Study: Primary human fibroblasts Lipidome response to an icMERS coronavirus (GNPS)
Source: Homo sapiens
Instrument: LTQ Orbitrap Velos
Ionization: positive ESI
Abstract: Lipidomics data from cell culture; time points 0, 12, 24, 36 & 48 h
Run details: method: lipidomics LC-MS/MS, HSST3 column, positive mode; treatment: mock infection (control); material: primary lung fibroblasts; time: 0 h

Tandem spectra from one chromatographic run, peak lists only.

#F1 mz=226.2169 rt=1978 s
69.101 (1), 100.105 (13), 105.079 (2), 115.027 (1), 121.041 (1), 123.123 (3), 124.055 (1), 126.155 (2), 127.102 (2), 135.943 (3), 138.176 (2), 138.855 (3), 141.183 (13), 144.033 (2), 150.176 (19), 154.177 (2), 155.085 (7), 164.092 (2), 165.016 (1), 166.045 (40), 167.171 (100), 168.174 (5), 170.102 (1), 173.093 (2), 179.037 (2), 180.117 (2), 182.209 (1), 184.073 (3), 185.111 (3), 192.204 (6), 193.141 (1), 194.131 (2), 198.075 (3), 208.185 (35), 209.154 (21), 212.136 (1)

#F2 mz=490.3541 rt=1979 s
151.187 (4), 179.110 (1), 207.156 (1), 252.241 (2), 272.254 (2), 273.093 (10), 324.383 (3), 329.164 (11), 347.251 (1), 371.214 (1), 377.299 (1), 378.216 (2), 402.187 (2), 403.214 (1), 405.206 (3), 406.389 (2), 414.426 (1), 429.211 (2), 431.430 (2), 432.331 (1), 433.363 (2), 434.333 (4), 437.229 (1), 439.076 (1), 444.506 (2), 445.267 (1), 446.298 (2), 454.518 (4), 455.399 (23), 472.513 (26), 473.373 (100), 474.488 (1)

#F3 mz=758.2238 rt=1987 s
149.045 (22), 167.055 (5), 184.073 (100), 207.998 (1), 221.084 (15), 225.043 (11), 239.095 (10), 281.051 (26), 285.009 (4), 295.103 (2), 299.062 (45), 313.111 (1), 341.018 (12), 344.976 (5), 355.070 (24), 359.029 (30), 415.036 (28), 429.089 (15), 475.004 (3), 503.109 (5)

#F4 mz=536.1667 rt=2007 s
104.107 (2), 147.066 (2), 149.045 (48), 167.056 (15), 221.084 (9), 223.064 (9), 225.043 (4), 239.095 (7), 281.051 (56), 283.030 (1), 297.083 (1), 299.062 (100), 326.966 (4), 341.018 (7), 344.977 (21), 355.069 (2), 359.029 (16), 415.037 (45), 503.107 (3)

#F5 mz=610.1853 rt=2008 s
149.045 (16), 167.055 (5), 221.084 (25), 225.043 (2), 239.095 (16), 266.999 (3), 281.051 (13), 285.010 (28), 299.062 (21), 339.040 (1), 344.977 (5), 355.070 (100), 359.029 (1), 373.081 (2), 400.985 (11), 415.037 (9), 418.996 (8), 489.056 (2)

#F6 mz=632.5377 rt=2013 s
364.357 (2), 365.280 (2), 366.284 (1), 389.321 (1), 391.350 (1), 446.855 (1), 476.466 (7), 477.498 (12), 478.548 (9), 503.509 (3), 518.558 (6), 519.498 (58), 520.459 (100), 521.361 (4), 559.545 (1), 560.599 (2), 572.418 (1), 573.356 (1), 574.465 (1), 589.399 (1), 596.973 (1), 600.569 (1), 614.499 (8), 615.445 (4), 617.522 (3)

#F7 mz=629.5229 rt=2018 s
363.364 (1), 364.298 (3), 388.100 (1), 431.353 (20), 461.400 (5), 474.464 (1), 475.454 (7), 476.532 (4), 487.463 (8), 500.479 (3), 517.461 (100), 518.445 (14), 543.501 (18), 557.608 (1), 569.599 (1), 571.332 (1), 573.606 (1), 594.411 (2), 599.639 (3), 611.591 (4), 612.567 (5), 615.569 (1)

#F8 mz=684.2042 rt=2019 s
97.102 (1), 106.900 (1), 131.070 (1), 133.086 (17), 149.045 (24), 167.056 (8), 177.112 (6), 199.168 (1), 209.012 (1), 221.084 (37), 223.063 (6), 225.043 (27), 227.023 (1), 227.201 (3), 239.095 (23), 255.232 (2), 261.954 (1), 266.996 (1), 281.051 (10), 283.266 (1), 285.010 (12), 295.103 (7), 299.062 (20), 341.018 (46), 355.070 (88), 359.029 (100), 373.083 (1), 400.985 (11), 415.038 (3), 418.996 (4), 428.274 (1), 429.089 (92), 475.005 (6), 489.055 (5), 552.608 (5), 563.082 (2)

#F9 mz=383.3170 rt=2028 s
81.051 (5), 83.086 (4), 95.092 (16), 99.017 (3), 109.120 (14), 111.125 (14), 123.050 (16), 125.147 (6), 137.166 (15), 151.120 (8), 165.181 (7), 193.212 (4), 243.074 (2), 249.256 (19), 251.133 (2), 253.085 (3), 267.200 (100), 268.124 (2), 271.312 (8), 281.226 (5), 285.344 (14), 295.221 (8), 307.215 (3), 309.266 (4), 312.238 (2), 323.242 (33), 324.290 (5), 325.202 (3), 327.296 (6), 337.320 (3), 341.270 (4), 347.285 (9), 353.305 (4), 355.377 (12), 365.251 (62), 366.321 (15)

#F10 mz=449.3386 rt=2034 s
151.094 (4), 165.198 (2), 181.167 (2), 233.151 (2), 249.295 (2), 277.216 (3), 281.318 (2), 285.224 (2), 289.267 (3), 295.272 (2), 305.314 (2), 309.288 (3), 319.270 (4), 321.286 (2), 323.341 (3), 331.368 (2), 333.331 (3), 335.308 (2), 343.271 (2), 347.401 (3), 349.385 (2), 361.408 (4), 371.379 (2), 375.429 (5), 387.292 (2), 389.447 (22), 391.424 (7), 392.367 (2), 393.399 (6), 404.786 (4), 413.474 (7), 417.429 (5), 421.511 (4), 431.402 (100), 432.231 (8), 433.256 (7)

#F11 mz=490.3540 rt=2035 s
151.161 (7), 321.169 (1), 329.169 (12), 378.377 (2), 402.288 (1), 427.444 (1), 430.291 (3), 431.366 (2), 432.392 (2), 434.450 (1), 437.393 (1), 445.224 (1), 446.400 (1), 454.384 (3), 455.379 (20), 472.521 (18), 473.331 (100), 474.500 (1)

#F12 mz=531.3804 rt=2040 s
177.181 (3), 193.094 (3), 231.280 (3), 339.377 (4), 341.420 (4), 371.295 (8), 381.246 (3), 383.401 (3), 385.424 (5), 391.407 (3), 399.394 (6), 401.448 (3), 411.483 (5), 419.358 (9), 427.454 (4), 429.402 (5), 431.265 (3), 443.436 (4), 446.322 (5), 454.439 (3), 455.368 (5), 457.395 (4), 468.454 (3), 469.331 (3), 471.414 (11), 473.523 (14), 474.471 (7), 475.443 (100), 487.401 (3), 489.450 (11), 494.914 (6), 495.538 (6), 496.339 (4), 513.509 (72), 514.520 (12), 515.471 (6)

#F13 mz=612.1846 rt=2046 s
149.045 (29), 150.044 (3), 151.041 (6), 167.055 (7), 221.084 (31), 222.084 (9), 223.081 (12), 225.042 (3), 239.095 (21), 240.096 (5), 241.092 (9), 266.998 (3), 281.051 (11), 282.052 (7), 283.048 (10), 285.009 (31), 286.010 (13), 287.007 (27), 299.061 (22), 300.062 (8), 301.058 (17), 344.975 (3), 346.973 (6), 355.070 (64), 356.070 (42), 357.067 (100), 400.984 (3), 401.984 (4), 402.982 (16), 415.037 (3), 416.035 (3), 417.034 (12), 418.996 (3), 419.997 (2), 420.993 (12), 491.055 (3)

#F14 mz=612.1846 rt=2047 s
221.104 (4), 222.136 (2), 223.052 (2), 269.161 (1), 281.184 (4), 282.181 (3), 283.093 (3), 355.105 (59), 356.135 (34), 357.133 (100), 371.160 (3), 372.214 (3), 373.176 (6), 417.252 (1), 527.386 (2), 552.372 (1), 553.615 (1), 554.490 (1), 576.169 (1), 577.302 (2), 579.199 (10), 593.533 (4), 594.521 (13), 595.424 (10)

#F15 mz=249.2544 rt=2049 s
118.073 (27), 123.133 (1), 132.079 (100), 151.177 (2), 163.202 (1), 179.166 (1), 191.229 (2), 193.208 (1), 203.194 (2), 205.244 (2), 207.226 (3), 231.173 (13), 232.156 (2)

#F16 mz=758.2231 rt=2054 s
149.045 (24), 167.055 (8), 184.040 (1), 184.073 (100), 221.084 (18), 223.064 (2), 225.043 (13), 239.095 (11), 281.051 (29), 285.010 (3), 295.102 (3), 299.062 (57), 341.018 (16), 344.978 (5), 355.070 (28), 359.029 (34), 400.984 (2), 415.037 (32), 418.995 (1), 429.089 (18), 475.004 (4), 503.106 (7)

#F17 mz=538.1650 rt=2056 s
104.107 (41), 147.066 (3), 149.045 (85), 150.044 (11), 151.042 (22), 167.056 (28), 168.055 (4), 169.052 (8), 184.074 (7), 221.084 (13), 222.086 (3), 223.065 (11), 225.046 (6), 239.095 (9), 281.051 (47), 282.051 (21), 283.049 (53), 299.062 (88), 300.063 (41), 301.059 (100), 323.342 (6), 326.965 (3), 328.964 (6), 341.017 (3), 343.016 (8), 344.977 (16), 345.977 (10), 346.975 (35), 357.065 (4), 359.029 (8), 360.027 (5), 361.026 (24), 415.037 (9), 416.036 (10), 417.035 (61), 505.105 (3)

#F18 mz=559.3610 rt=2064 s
235.146 (5), 267.267 (4), 297.266 (4), 343.233 (5), 353.313 (9), 365.018 (4), 371.294 (4), 387.206 (5), 414.501 (5), 423.460 (6), 427.408 (7), 429.328 (5), 447.319 (7), 455.309 (3), 473.216 (5), 474.436 (8), 475.337 (5), 483.462 (11), 485.410 (5), 499.304 (20), 500.452 (4), 501.348 (14), 502.460 (16), 503.449 (100), 515.252 (4), 523.698 (7), 527.511 (6), 531.535 (12), 540.680 (5), 541.507 (61), 542.444 (42), 543.368 (11)

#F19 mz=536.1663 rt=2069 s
147.066 (2), 149.045 (46), 167.056 (15), 221.084 (9), 223.064 (9), 225.043 (3), 239.095 (6), 281.051 (56), 283.031 (1), 297.083 (2), 299.062 (100), 326.966 (4), 341.018 (7), 344.977 (20), 355.071 (2), 359.029 (15), 415.037 (44), 503.109 (2)

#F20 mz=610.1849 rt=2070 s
149.045 (16), 167.056 (5), 221.084 (24), 225.043 (3), 239.095 (16), 266.999 (3), 281.051 (11), 285.010 (29), 299.062 (22), 326.966 (1), 344.977 (5), 355.070 (100), 359.029 (1), 371.101 (1), 373.081 (2), 400.985 (11), 415.037 (9), 418.995 (8), 489.055 (2)

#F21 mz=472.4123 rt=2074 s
92.912 (3), 142.066 (3), 165.004 (3), 182.220 (2), 204.101 (10), 210.066 (32), 211.069 (26), 212.082 (49), 213.085 (27), 224.082 (24), 225.087 (22), 226.093 (10), 238.180 (3), 246.101 (8), 247.110 (18), 248.114 (19), 251.243 (3), 359.924 (3), 387.136 (4), 436.281 (3), 455.169 (54), 456.172 (7), 457.172 (100), 458.175 (12)

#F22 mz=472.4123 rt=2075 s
204.177 (6), 212.152 (29), 213.088 (28), 224.191 (9), 225.164 (7), 230.286 (4), 231.266 (3), 247.181 (6), 248.270 (19), 249.151 (5), 313.297 (5), 329.097 (3), 346.334 (6), 351.363 (4), 373.206 (4), 384.319 (4), 385.342 (6), 387.225 (15), 388.219 (6), 409.457 (4), 412.296 (12), 413.312 (11), 414.418 (11), 415.207 (4), 417.304 (22), 419.118 (4), 421.462 (4), 427.406 (6), 429.324 (9), 437.395 (15), 453.072 (4), 454.412 (49), 455.439 (100), 456.300 (8), 457.257 (37), 463.482 (6)

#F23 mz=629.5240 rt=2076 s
140.107 (1), 363.275 (2), 364.282 (1), 388.283 (1), 431.337 (19), 444.344 (1), 461.335 (3), 475.399 (8), 487.399 (3), 500.407 (1), 517.398 (37), 543.462 (7), 555.462 (1), 556.470 (1), 557.478 (1), 573.461 (1), 614.499 (2), 629.522 (100)

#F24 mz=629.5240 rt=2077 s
364.340 (4), 431.426 (21), 461.420 (5), 475.492 (7), 487.482 (8), 500.510 (2), 517.450 (100), 518.104 (4), 543.537 (15), 557.562 (1), 573.618 (1), 599.661 (2), 614.578 (1)

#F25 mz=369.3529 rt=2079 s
117.058 (14), 121.156 (10), 135.077 (31), 147.108 (43), 149.119 (21), 161.124 (54), 163.152 (11), 175.201 (21), 177.135 (10), 189.213 (37), 201.203 (15), 203.168 (41), 205.239 (25), 215.181 (35), 217.235 (21), 219.272 (19), 229.190 (26), 233.215 (68), 239.191 (10), 243.235 (100), 247.237 (24), 257.220 (51), 259.246 (45), 273.279 (37), 281.141 (14), 285.315 (25), 287.275 (52), 309.297 (29), 310.335 (75), 311.336 (12), 313.239 (27), 324.399 (17), 327.147 (36), 341.416 (18), 351.319 (83), 352.308 (16)

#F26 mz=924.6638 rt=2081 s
111.044 (2), 171.138 (17), 199.169 (4), 227.201 (100), 255.231 (4), 283.263 (17)

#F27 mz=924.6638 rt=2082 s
199.094 (3), 227.164 (100), 228.177 (2), 255.216 (7), 283.226 (26), 284.248 (1), 310.996 (1), 425.245 (1), 443.412 (1), 457.395 (1), 469.389 (2), 487.490 (3), 515.308 (1), 531.308 (1), 542.559 (1), 557.578 (1), 559.625 (1), 565.729 (1), 575.478 (2), 583.191 (1), 589.837 (2), 597.482 (1), 629.498 (1), 662.362 (2), 663.685 (2), 665.614 (2), 681.584 (2), 830.562 (1), 837.811 (2), 838.750 (1), 840.054 (3), 866.715 (1), 867.588 (1), 876.613 (2), 906.898 (9), 907.764 (24)

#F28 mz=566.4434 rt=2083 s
219.160 (4), 271.152 (5), 295.331 (9), 311.330 (9), 323.371 (5), 369.431 (40), 379.390 (7), 405.259 (7), 446.832 (5), 452.709 (6), 465.451 (9), 466.474 (5), 477.372 (7), 478.360 (5), 479.497 (8), 481.286 (15), 488.465 (6), 491.499 (5), 492.541 (6), 493.670 (4), 494.453 (5), 503.559 (6), 505.504 (11), 506.441 (32), 507.379 (17), 508.581 (22), 511.341 (15), 513.461 (6), 520.561 (6), 521.781 (6), 523.447 (6), 530.915 (13), 531.697 (6), 534.591 (10), 548.482 (100), 549.507 (82)

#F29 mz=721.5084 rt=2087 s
90.915 (6), 132.016 (5), 184.073 (100), 185.077 (7), 343.954 (5), 465.248 (5), 523.700 (5), 572.864 (5), 591.318 (6), 716.809 (6)

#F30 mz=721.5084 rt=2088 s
184.078 (12), 227.267 (12), 341.206 (13), 387.345 (11), 397.303 (15), 401.319 (11), 423.257 (17), 437.267 (23), 467.503 (11), 489.487 (20), 505.483 (14), 507.487 (18), 533.644 (10), 561.225 (10), 571.497 (62), 573.489 (10), 591.568 (16), 597.848 (11), 606.730 (28), 623.696 (12), 636.214 (15), 637.157 (9), 647.613 (10), 660.997 (13), 661.695 (51), 662.602 (13), 663.454 (44), 677.366 (41), 685.220 (12), 686.226 (13), 689.754 (15), 702.481 (10), 703.565 (100), 704.471 (45), 705.533 (9), 710.182 (15)

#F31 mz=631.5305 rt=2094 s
364.288 (2), 365.404 (2), 366.395 (1), 431.400 (3), 432.382 (13), 433.358 (13), 462.396 (3), 463.370 (3), 475.523 (1), 476.575 (5), 477.547 (5), 488.473 (4), 489.477 (8), 501.459 (1), 502.426 (2), 517.508 (7), 518.476 (51), 519.447 (100), 520.318 (3), 543.495 (1), 544.503 (4), 545.507 (18), 559.511 (1), 575.581 (2), 601.542 (3), 613.490 (2), 616.644 (2)

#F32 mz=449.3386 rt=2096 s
123.088 (8), 125.132 (2), 153.139 (2), 207.224 (3), 247.205 (2), 275.227 (3), 282.268 (5), 289.313 (2), 291.256 (3), 307.324 (4), 317.348 (3), 319.306 (3), 321.255 (3), 322.708 (3), 323.334 (3), 343.218 (4), 347.364 (4), 349.283 (9), 361.416 (5), 365.200 (4), 375.369 (5), 379.426 (5), 385.219 (3), 389.301 (12), 391.388 (12), 393.423 (6), 403.356 (10), 404.425 (3), 406.282 (2), 413.463 (9), 417.433 (7), 421.412 (6), 431.408 (100), 432.360 (14), 433.098 (14), 440.329 (4)

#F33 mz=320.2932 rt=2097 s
83.068 (16), 99.032 (16), 119.139 (22), 121.118 (32), 122.980 (84), 141.164 (18), 152.200 (69), 165.207 (31), 167.156 (49), 186.080 (21), 193.212 (36), 202.165 (15), 207.251 (35), 219.211 (61), 223.262 (18), 236.287 (27), 239.099 (30), 244.282 (21), 250.316 (18), 258.198 (25), 261.245 (14), 262.155 (13), 274.245 (40), 277.345 (24), 278.248 (15), 279.159 (30), 285.304 (29), 292.348 (18), 301.673 (47), 303.293 (100)

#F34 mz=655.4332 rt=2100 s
227.114 (15), 341.192 (16), 355.326 (13), 357.241 (10), 367.300 (14), 369.250 (10), 372.162 (10), 383.309 (10), 385.400 (14), 409.263 (11), 427.326 (13), 451.497 (11), 466.470 (10), 467.397 (9), 483.389 (14), 524.682 (20), 525.424 (18), 539.214 (10), 543.426 (27), 551.488 (8), 561.580 (8), 570.290 (12), 578.833 (11), 579.693 (15), 595.439 (30), 597.496 (70), 599.305 (100), 609.550 (11), 614.444 (11), 619.632 (9), 622.447 (8), 623.788 (9), 636.589 (9), 637.483 (97), 638.437 (35), 646.925 (10)

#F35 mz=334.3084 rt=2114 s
97.131 (16), 101.127 (6), 109.004 (17), 111.130 (9), 123.118 (17), 127.110 (7), 139.074 (6), 141.077 (19), 149.112 (11), 155.097 (8), 165.988 (9), 167.081 (18), 171.217 (14), 172.164 (8), 185.112 (8), 208.144 (9), 232.283 (16), 233.234 (10), 235.232 (10), 239.062 (9), 243.176 (9), 247.184 (7), 250.242 (15), 253.299 (8), 255.117 (7), 257.186 (7), 263.112 (8), 264.228 (8), 274.762 (16), 276.263 (18), 278.241 (11), 298.229 (14), 299.257 (31), 316.208 (100), 317.175 (94), 325.758 (7)

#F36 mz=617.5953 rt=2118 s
199.200 (10), 227.175 (27), 255.218 (51), 283.311 (16), 309.283 (10), 316.309 (6), 320.264 (24), 333.282 (14), 403.390 (5), 430.365 (8), 463.420 (6), 469.322 (6), 485.313 (6), 487.405 (8), 491.702 (7), 503.359 (6), 505.500 (10), 517.331 (5), 529.324 (7), 532.296 (15), 533.231 (9), 541.382 (7), 542.569 (7), 543.353 (6), 555.646 (7), 557.462 (25), 558.475 (9), 559.465 (23), 561.754 (8), 573.545 (8), 574.469 (8), 575.599 (6), 581.387 (14), 585.634 (8), 599.480 (100), 600.471 (60)

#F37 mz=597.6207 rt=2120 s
155.089 (1), 171.054 (2), 201.073 (5), 215.107 (3), 227.188 (4), 228.213 (2), 231.075 (2), 249.192 (3), 251.125 (10), 255.159 (7), 298.300 (34), 299.294 (80), 300.280 (45), 301.048 (2), 335.268 (1), 341.168 (10), 351.249 (2), 365.364 (2), 369.263 (2), 383.347 (8), 475.376 (8), 485.377 (2), 487.334 (23), 489.367 (29), 497.337 (2), 505.449 (39), 509.351 (4), 512.370 (2), 536.615 (2), 537.400 (7), 539.428 (4), 541.468 (3), 561.510 (3), 570.499 (2), 579.441 (100), 580.604 (25)

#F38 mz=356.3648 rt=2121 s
104.023 (10), 111.130 (2), 165.182 (1), 167.172 (2), 175.186 (2), 193.148 (2), 194.220 (2), 197.167 (2), 200.127 (2), 202.160 (1), 203.022 (1), 210.075 (2), 219.194 (2), 227.022 (3), 267.145 (5), 268.135 (10), 269.037 (5), 270.059 (4), 273.101 (3), 282.294 (4), 283.296 (3), 285.277 (3), 286.189 (2), 297.225 (2), 298.154 (6), 303.341 (1), 310.799 (6), 314.303 (5), 321.305 (2), 323.313 (2), 325.243 (3), 327.329 (2), 329.321 (4), 338.354 (100), 339.256 (43), 340.180 (4)

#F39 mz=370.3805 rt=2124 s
108.939 (1), 111.061 (4), 125.114 (2), 128.995 (11), 135.121 (2), 137.173 (1), 147.004 (12), 153.046 (1), 167.195 (1), 177.182 (3), 203.141 (3), 209.180 (1), 211.107 (3), 217.116 (2), 221.169 (2), 239.087 (2), 241.194 (18), 245.303 (4), 255.129 (2), 259.198 (59), 268.292 (2), 283.160 (6), 293.231 (2), 297.245 (3), 299.309 (2), 311.204 (4), 313.252 (2), 315.349 (6), 324.305 (5), 325.332 (5), 327.324 (1), 343.399 (2), 353.336 (57), 354.235 (7), 355.110 (100), 355.947 (3)

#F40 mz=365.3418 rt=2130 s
95.086 (52), 97.101 (35), 109.065 (17), 109.101 (92), 111.081 (13), 111.117 (29), 113.060 (100), 121.101 (17), 123.080 (36), 123.117 (87), 125.096 (12), 125.132 (11), 127.075 (25), 135.117 (13), 137.096 (38), 137.132 (71), 141.091 (18), 149.133 (16), 151.112 (24), 151.148 (52), 155.107 (28), 165.127 (16), 165.164 (27), 169.122 (16), 179.143 (20), 179.179 (19), 183.138 (12), 193.158 (13), 193.195 (14), 197.154 (13), 221.190 (12), 294.280 (26), 295.283 (16), 319.336 (20), 347.330 (19), 365.338 (53)
